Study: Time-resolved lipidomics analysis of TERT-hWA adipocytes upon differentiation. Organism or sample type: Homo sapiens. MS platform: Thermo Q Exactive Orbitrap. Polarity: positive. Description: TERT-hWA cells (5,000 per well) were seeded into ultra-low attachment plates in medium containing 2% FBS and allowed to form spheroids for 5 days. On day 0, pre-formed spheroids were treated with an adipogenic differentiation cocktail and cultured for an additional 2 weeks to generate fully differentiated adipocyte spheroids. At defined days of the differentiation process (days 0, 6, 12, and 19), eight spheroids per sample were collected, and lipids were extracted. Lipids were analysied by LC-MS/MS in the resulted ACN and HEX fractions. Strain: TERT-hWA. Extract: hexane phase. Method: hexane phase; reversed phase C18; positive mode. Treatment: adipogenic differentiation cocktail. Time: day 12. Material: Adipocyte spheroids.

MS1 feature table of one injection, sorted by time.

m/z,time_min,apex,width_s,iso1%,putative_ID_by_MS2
888.8008,18.08,1.3e6,16,72,
860.7711,18.08,7.9e5,13,49,
881.6339,18.08,5.5e5,13,-,
818.7236,18.13,3.0e8,16,56,
547.4722,18.13,1.7e6,16,43,C35H63O4+
891.6664,18.13,1.5e6,16,60,
874.7862,18.13,1.1e6,16,60,
982.7266,18.22,4.6e5,19,69,
792.7848,18.26,1.8e6,16,49,
792.7694,18.26,1.5e6,16,50,
792.8070,18.26,6.3e5,19,49,
855.6212,18.26,4.7e5,16,51,
792.7083,18.31,2.8e8,16,54,
797.6627,18.31,2.5e7,24,55,C49H90O6 [M+Na]+
813.6366,18.31,4.2e6,25,57,
822.7418,18.31,2.4e6,27,22,
876.8008,18.31,2.3e6,22,64,
865.6472,18.31,1.4e6,11,50,
862.7849,18.31,1.3e6,19,59,
521.4570,18.31,1.0e6,19,36,C33H61O4+
519.4409,18.31,8.0e5,16,37,
549.4877,18.31,6.5e5,14,40,
766.6927,18.35,4.6e7,19,53,TG 44:1; C47H88O6 [M+NH4]+
844.7384,18.35,2.5e7,30,60,TG 50:4; C53H94O6 [M+NH4]+
868.7383,18.35,9.0e6,16,59,
850.7834,18.35,5.7e5,19,56,
771.6479,18.40,5.8e6,22,50,C47H88O6 [M+Na]+
873.6941,18.40,1.2e6,19,57,
740.6767,18.44,2.9e6,16,49,
787.6222,18.44,1.0e6,22,53,
745.6323,18.49,5.7e5,16,53,
920.7700,18.53,2.1e6,16,61,
925.7253,18.53,5.5e5,16,65,
832.7391,18.63,5.7e6,16,60,
849.6940,18.63,4.0e6,43,60,C53H94NaO6+
865.6685,18.63,1.0e6,35,59,
837.6944,18.67,1.8e6,19,58,
894.7546,18.72,1.3e7,13,64,
899.7099,18.72,4.4e6,16,63,
915.6838,18.72,1.5e6,16,61,
806.7240,18.76,7.8e6,16,57,TG 47:2; C50H92O6 [M+NH4]+
811.6793,18.81,3.0e6,16,56,C50H92O6 [M+Na]+
827.6534,18.81,6.9e5,16,54,C50H92KO6+
436.3423,18.81,6.4e5,43,-,
430.9143,18.85,9.9e5,628,-,
891.6834,18.85,6.1e5,35,-,
566.8894,18.85,4.2e5,622,-,
780.7085,18.90,1.5e6,22,52,TG 45:1; C48H90O6 [M+NH4]+
1072.7397,18.90,1.4e6,16,82,
413.2664,18.90,1.3e6,33,26,
301.1410,18.90,8.8e5,35,18,
498.9020,18.90,6.3e5,670,-,
785.6635,18.90,6.2e5,16,53,C48H90O6 [M+Na]+
352.8975,18.90,5.7e5,46,-,
488.8727,18.90,4.3e5,43,-,
922.7849,18.94,2.4e6,38,66,TG 56:7; C59H100O6 [M+NH4]+
362.9265,18.94,1.2e6,510,6,
927.7411,18.94,1.0e6,14,64,C59H100O6 [M+Na]+
858.7539,18.94,8.0e5,35,60,TG 51:4; C54H96O6 [M+NH4]+
294.9389,18.94,6.5e5,57,-,
420.8851,18.94,5.9e5,46,-,
901.7248,19.03,3.3e6,16,65,C57H98O6 [M+Na]+
917.6996,19.03,9.2e5,16,60,
925.8019,19.03,7.0e5,19,38,
896.7688,19.08,2.2e7,13,64,
867.6821,19.08,4.4e6,19,61,
875.7095,19.08,2.5e6,32,61,
884.7712,19.08,4.9e5,48,56,TG 53:5; C56H98O6 [M+NH4]+
846.7545,19.12,3.2e8,16,59,TG 50:3; C53H96O6 [M+NH4]+
851.7084,19.12,2.8e7,16,58,C53H96O6 [M+Na]+
870.7530,19.12,2.5e7,16,61,
874.7835,19.12,1.2e7,16,60,
930.8473,19.12,2.8e6,16,64,
919.6960,19.12,1.7e6,16,60,
916.8323,19.12,1.4e6,16,61,
902.8151,19.12,1.0e6,16,65,C57H108NO6+
888.8017,19.12,6.2e5,13,66,
909.6676,19.12,4.9e5,11,-,
846.6702,19.16,2.2e6,16,50,
860.7675,19.16,1.4e6,16,64,
575.5029,19.16,1.2e6,16,46,
846.6454,19.16,7.0e5,13,61,
1130.8168,19.16,6.6e5,13,68,
846.6874,19.21,1.5e6,19,53,
820.7396,19.30,8.9e8,16,56,TG 48:2; C51H94O6 [M+NH4]+
825.6933,19.30,3.3e7,24,56,C51H94O6 [M+Na]+
841.6673,19.30,4.0e6,27,61,
904.8315,19.30,3.9e6,21,68,
547.4723,19.30,2.5e6,19,42,C35H64O5 [M+H-H2O]+
890.8182,19.30,2.4e6,21,64,
877.8033,19.30,1.1e6,24,-,
804.7198,19.30,8.4e5,14,44,
394.3532,19.30,7.2e5,1003,20,C21H48NO5+
961.6634,19.30,6.9e5,19,44,
1029.6596,19.30,4.2e5,24,77,
549.4882,19.34,4.5e6,19,40,
893.6804,19.34,3.2e6,16,49,
820.8044,19.34,3.0e6,16,56,
803.7126,19.34,9.4e5,16,-,C51H94O6 [M+H]+
820.4706,19.34,7.3e5,22,58,
883.6545,19.34,6.6e5,21,66,
872.7689,19.39,1.9e7,43,62,
794.8019,19.43,1.1e6,19,60,
794.7241,19.48,2.1e8,16,55,
521.4566,19.48,1.5e6,19,27,C33H61O4+
523.4729,19.48,7.4e5,16,41,
851.7800,19.48,6.4e5,38,-,
799.6790,19.52,1.2e7,22,54,
815.6535,19.52,1.6e6,24,57,
878.8163,19.52,1.3e6,24,66,
864.8030,19.52,7.5e5,22,61,
948.8034,19.57,5.2e5,19,78,
768.7084,19.61,1.4e7,16,54,
860.7696,19.66,6.9e6,19,61,TG 51:3; C54H98O6 [M+NH4]+
852.7124,19.66,4.5e6,27,31,
773.6641,19.66,1.6e6,16,50,
867.6845,19.70,1.4e6,27,63,
865.7251,19.70,9.8e5,27,59,
922.7857,19.75,4.0e6,16,67,
927.7409,19.75,7.7e5,16,71,
862.7818,19.79,1.8e6,30,48,
834.7549,19.84,1.9e7,16,57,TG 49:2; C52H96O6 [M+NH4]+
898.7855,19.84,1.0e7,19,64,
839.7100,19.84,4.4e6,16,56,
903.7411,19.84,2.5e6,19,63,
855.6841,19.84,8.8e5,16,57,
362.9262,19.88,1.1e6,43,6,
919.7159,19.88,6.7e5,16,64,
436.3424,19.88,5.4e5,35,28,
430.9140,19.93,9.9e5,43,-,
413.2663,19.93,9.7e5,29,28,
950.8160,19.93,8.1e5,27,70,TG 58:7; C61H104O6 [M+NH4]+
294.9389,19.93,6.8e5,43,-,
352.8975,19.93,6.0e5,40,-,
498.9015,19.93,5.9e5,48,-,
420.8852,19.93,5.1e5,40,-,
901.7266,19.93,4.9e5,16,63,C57H98O6 [M+Na]+
877.7258,19.97,2.6e6,35,61,
813.6948,19.97,1.7e6,13,55,
301.1411,19.97,6.6e5,32,20,
893.7007,19.97,6.2e5,21,-,
808.7395,20.02,6.9e6,16,55,
929.7561,20.06,1.5e6,16,65,C59H102NaO6+
879.7402,20.11,2.0e7,16,59,
924.8007,20.11,8.5e6,16,63,TG 56:6; C59H102O6 [M+NH4]+
895.7140,20.11,3.8e6,16,59,
888.7994,20.11,1.2e6,16,-,
874.7158,20.11,8.4e5,16,57,
874.7859,20.15,1.6e8,16,61,
902.8151,20.15,6.9e6,16,58,C57H108NO6+
958.8791,20.15,1.4e6,16,78,
947.7281,20.15,8.6e5,16,62,
944.8635,20.15,8.0e5,16,69,
782.7240,20.15,7.5e5,16,50,TG 45:0; C48H92O6 [M+NH4]+
930.8479,20.15,6.9e5,16,73,
916.8324,20.15,5.8e5,13,60,
886.7853,20.20,1.0e6,38,55,TG 53:4; C56H100O6 [M+NH4]+
900.8002,20.28,8.4e6,42,59,
848.7713,20.33,7.7e8,19,59,TG 50:2; C53H98O6 [M+NH4]+
853.7250,20.33,3.1e7,19,58,C53H98O6 [M+Na]+
869.6985,20.33,3.9e6,21,50,
932.8641,20.33,3.9e6,19,63,
921.7122,20.33,3.0e6,19,56,
575.5039,20.33,2.2e6,19,42,
918.8485,20.33,1.9e6,19,69,
831.7460,20.33,8.8e5,16,52,C53H99O6+
891.8223,20.33,6.2e5,21,-,
1057.6901,20.33,5.3e5,19,57,
848.6864,20.37,4.8e6,19,65,
848.8387,20.37,2.4e6,19,65,
848.6621,20.37,1.7e6,16,67,
904.8285,20.37,1.7e6,29,61,
577.5198,20.37,1.5e6,16,42,
989.7009,20.37,7.8e5,19,48,
848.9047,20.37,7.4e5,11,-,
911.6826,20.37,7.3e5,19,47,
829.7992,20.46,3.5e7,16,55,
828.7928,20.46,2.4e6,16,-,
857.8286,20.46,6.6e5,16,38,
438.3795,20.46,5.5e5,1263,-,C23H52NO6+
822.7555,20.55,4.4e8,18,57,TG 48:1; C51H96O6 [M+NH4]+
549.4883,20.55,4.3e6,26,40,C35H65O4+
895.6952,20.55,1.8e6,16,48,
892.8318,20.55,1.6e6,18,54,
827.7095,20.59,2.3e7,21,57,C51H96O6 [M+Na]+
843.6835,20.59,2.9e6,27,54,
906.8478,20.59,2.6e6,21,63,
551.5043,20.59,1.2e6,19,38,
822.8599,20.59,1.1e6,18,-,
805.7282,20.59,7.1e5,13,71,
879.8125,20.59,7.1e5,37,-,
822.6286,20.59,5.8e5,16,-,
885.6659,20.59,4.4e5,19,68,
822.8827,20.59,4.2e5,19,-,
888.8004,20.68,3.3e6,21,59,TG 53:3; C56H102O6 [M+NH4]+
952.8313,20.68,5.5e5,42,72,C61H110NO6+
796.7395,20.72,4.7e7,16,56,TG 46:0; C49H94O6 [M+NH4]+
523.4725,20.72,6.7e5,29,39,C33H63O4+
880.8298,20.72,4.5e5,21,64,
801.6947,20.77,5.4e6,19,53,C49H94NaO6+
